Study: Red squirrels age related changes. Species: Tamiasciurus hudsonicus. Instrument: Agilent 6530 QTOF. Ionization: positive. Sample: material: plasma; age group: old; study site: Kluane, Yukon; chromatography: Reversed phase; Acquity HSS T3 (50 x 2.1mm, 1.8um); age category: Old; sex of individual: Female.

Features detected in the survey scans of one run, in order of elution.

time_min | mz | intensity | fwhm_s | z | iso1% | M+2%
19.68 | 556.302 | 5.8e3 | 4 | 1 | 31 | -
19.68 | 391.245 | 3.7e3 | 5 | - | - | -
19.68 | 289.181 | 3.2e3 | 8 | - | - | -
19.68 | 273.184 | 2.8e3 | 6 | - | - | -
19.68 | 565.306 | 8.0e3 | 5 | 1 | 36 | 12
19.68 | 411.273 | 3.9e3 | 4 | 1 | 28 | -
19.68 | 552.329 | 3.2e3 | 7 | 1 | 41 | -
19.69 | 427.320 | 3.2e3 | 4 | 1 | 30 | -
19.70 | 606.336 | 3.4e3 | 7 | 1 | 44 | -
19.72 | 313.237 | 6.3e3 | 5 | 1 | 23 | -
19.72 | 295.226 | 5.9e3 | 5 | 1 | 22 | 21
19.73 | 293.211 | 7.3e3 | 9 | 1 | 25 | -
19.73 | 311.222 | 6.7e3 | 9 | 1 | 25 | -
19.75 | 396.311 | 7.4e3 | 5 | 1 | 29 | -
19.76 | 492.275 | 3.0e3 | 5 | 1 | 28 | -
19.77 | 513.321 | 5.0e3 | 4 | - | - | -
19.78 | 167.013 | 7.3e3 | 485 | - | - | -
19.78 | 479.337 | 5.7e3 | 5 | 1 | 38 | -
19.78 | 267.194 | 3.9e3 | 6 | 1 | 18 | 24
19.78 | 501.319 | 3.7e3 | 5 | 1 | 29 | -
19.78 | 227.200 | 3.0e3 | 5 | 1 | 22 | -
19.79 | 315.230 | 3.5e3 | 6 | 1 | 26 | -
19.80 | 297.207 | 4.0e3 | 4 | - | - | -
19.81 | 435.202 | 6.5e3 | 4 | - | - | -
19.82 | 251.168 | 3.9e3 | 4 | - | - | -
19.83 | 184.988 | 8.6e3 | 282 | - | - | -
19.84 | 337.234 | 6.6e3 | 5 | 1 | 22 | -
19.84 | 221.152 | 5.1e3 | 5 | 1 | 18 | -
19.86 | 239.165 | 1.1e4 | 5 | 1 | 13 | -
19.87 | 263.163 | 8.5e3 | 5 | 1 | 19 | -
19.87 | 556.303 | 4.9e3 | 7 | 1 | 31 | -
19.87 | 241.181 | 3.1e3 | 4 | - | - | -
19.88 | 286.638 | 5.9e3 | 7 | 1 | 12 | -
19.88 | 140.993 | 3.0e3 | 13 | - | - | -
19.91 | 295.226 | 4.0e3 | 6 | - | - | -
19.92 | 389.233 | 3.6e3 | 6 | - | - | -
19.93 | 140.989 | 3.3e3 | 6 | - | - | -
19.93 | 578.346 | 4.7e3 | 8 | - | - | -
19.94 | 279.194 | 3.8e3 | 5 | - | - | -
19.94 | 492.274 | 3.2e3 | 7 | - | - | -
